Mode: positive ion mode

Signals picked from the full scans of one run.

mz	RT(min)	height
114.969	0.12	2.9e1
140.960	0.14	2.8e1
137.972	0.19	2.2e1
117.965	0.25	2.1e1
143.002	0.31	3.8e1
130.977	0.31	2.1e1
186.981	0.34	7.7e1
141.004	0.37	7.6e1
297.103	0.37	2.8e1
125.976	0.37	2.2e1
142.998	0.39	4.3e1
125.972	0.41	1.9e1
147.957	0.42	2.4e1
182.975	0.46	3.4e1
117.967	0.49	3.1e1
223.075	0.51	1.9e1
139.997	0.54	4.5e1
137.971	0.54	1.9e1
154.978	0.56	2.9e1
147.961	0.63	1.8e1
154.974	0.65	3.3e1
297.097	0.65	3.0e1
137.974	0.65	2.8e1
143.003	0.66	3.5e1
281.065	0.70	1.8e1
146.172	0.73	4.4e1
182.972	0.75	5.2e2
198.950	0.75	5.0e2
224.001	0.75	3.6e2
112.014	0.75	2.5e2
442.903	0.75	1.8e2
214.930	0.75	1.7e2
125.994	0.75	1.7e2
183.975	0.75	1.7e2
128.027	0.75	1.2e2
400.930	0.75	1.2e2
151.044	0.75	1.0e2
427.924	0.75	6.6e1
201.986	0.75	5.1e1
170.079	0.75	3.3e1
127.034	0.75	3.2e1
111.018	0.76	2.5e2
130.975	0.76	2.3e1
122.931	0.82	7.4e2
105.118	0.87	1.5e2
174.904	0.87	9.8e1
133.068	0.87	6.0e1
120.073	0.88	1.7e2
102.061	0.88	1.1e2
517.036	0.88	4.1e1
219.039	0.90	1.1e2
184.086	0.90	5.0e1
395.076	0.92	3.0e1
297.100	0.93	2.8e1
138.063	0.95	2.3e2
117.080	0.97	2.0e2
263.031	0.99	3.2e2
427.118	0.99	6.3e1
381.097	1.00	1.1e3
542.162	1.00	3.3e2
543.161	1.00	2.0e2
325.129	1.00	1.8e2
490.205	1.00	1.2e2
605.120	1.00	1.2e2
343.144	1.00	9.1e1
365.126	1.00	6.9e1
445.068	1.00	4.7e1
163.071	1.00	4.4e1
127.047	1.02	1.1e2
371.098	1.02	9.4e1
145.057	1.02	8.4e1
607.116	1.02	6.8e1
497.040	1.02	6.6e1
115.047	1.02	3.1e1
448.188	1.02	2.1e1
776.131	1.04	1.4e2
238.052	1.04	8.0e1
189.048	1.04	4.4e1
303.062	1.04	3.4e1
469.035	1.04	3.3e1
499.038	1.04	3.2e1
443.059	1.04	2.6e1
141.003	1.05	2.6e1
143.969	1.07	9.3e1
184.994	1.07	3.1e1
291.033	1.12	3.9e1
446.879	1.12	2.2e1
324.986	1.14	8.6e2
326.983	1.14	3.8e2
277.987	1.14	2.2e2
321.980	1.14	1.4e2
325.995	1.14	1.1e2
322.987	1.14	1.1e2
683.181	1.14	4.1e1
169.986	1.14	3.9e1
645.962	1.14	3.8e1
459.020	1.14	3.6e1
452.872	1.14	3.5e1
328.979	1.16	9.6e1
317.989	1.16	7.3e1
229.970	1.16	5.8e1
495.046	1.16	3.0e1
584.897	1.16	2.6e1
171.077	1.16	1.9e1
231.986	1.17	1.3e2
187.991	1.17	4.2e1
277.121	1.17	3.2e1
185.982	1.17	2.5e1
305.104	1.17	2.1e1
190.961	1.17	2.1e1
171.982	1.17	2.1e1
236.968	1.19	5.1e1
118.091	1.24	3.1e2
182.040	1.24	1.4e2
541.146	1.24	7.8e1
382.062	1.24	3.3e1
479.984	1.26	2.2e2
131.099	1.29	9.3e1
348.088	1.29	4.4e1
184.997	1.33	7.2e1
501.141	1.33	2.8e1
142.997	1.33	2.6e1
139.997	1.38	2.7e1
158.972	1.39	4.1e1
116.080	1.39	2.3e1
100.515	1.39	2.1e1
187.996	1.39	1.9e1
143.968	1.41	2.0e2
502.139	1.44	4.2e1
146.072	1.46	2.3e2
101.049	1.46	3.3e1
281.068	1.46	2.5e1
469.992	1.46	2.5e1
688.037	1.48	3.9e2
441.006	1.48	3.3e2
494.003	1.48	2.4e2
129.027	1.48	1.5e2
308.107	1.48	1.1e2
178.047	1.48	3.2e1
111.016	1.48	2.7e1
360.973	1.48	1.8e1
289.997	1.50	1.0e2
157.983	1.50	6.0e1
204.975	1.50	2.3e1
332.151	1.53	1.9e2
100.514	1.53	4.6e1
140.961	1.53	2.0e1
158.970	1.55	4.2e1
130.056	1.56	1.5e2
141.967	1.56	3.4e1
117.966	1.56	3.0e1
137.970	1.58	2.2e1
154.976	1.60	3.2e1
211.975	1.63	3.2e1
411.040	1.63	2.5e1
213.976	1.65	3.2e2
255.005	1.65	3.0e2
256.993	1.65	2.0e2
215.971	1.65	1.6e2
326.987	1.65	1.3e2
228.979	1.65	9.5e1
259.000	1.65	2.9e1
424.134	1.65	2.2e1
229.979	1.65	2.0e1
281.065	1.68	2.4e1
140.959	1.73	2.4e1
101.971	1.75	6.8e1
139.997	1.75	3.8e1
184.996	1.77	9.8e1
143.002	1.77	3.4e1
147.960	1.77	2.5e1
114.966	1.77	2.5e1
143.967	1.79	2.4e2
141.970	1.80	5.8e1
141.004	1.84	8.4e1
297.096	1.89	3.4e1
424.122	1.89	3.1e1
182.091	1.92	2.8e2
307.596	1.92	1.1e2
289.989	1.92	6.2e1
215.992	1.94	1.6e2
141.968	1.96	3.6e1
132.106	1.99	5.6e2
133.114	1.99	8.2e1
121.072	2.01	8.5e1
147.955	2.01	1.9e1
508.018	2.02	2.8e2
192.062	2.02	9.0e1
160.088	2.02	8.9e1
297.102	2.04	2.3e1
128.957	2.11	1.9e1
138.986	2.13	3.6e1
195.077	2.18	2.9e1
186.979	2.19	6.7e1
114.972	2.19	2.1e1
142.998	2.21	2.6e1
297.094	2.21	2.3e1
141.965	2.23	3.4e1
114.967	2.23	2.0e1
141.968	2.33	4.3e1
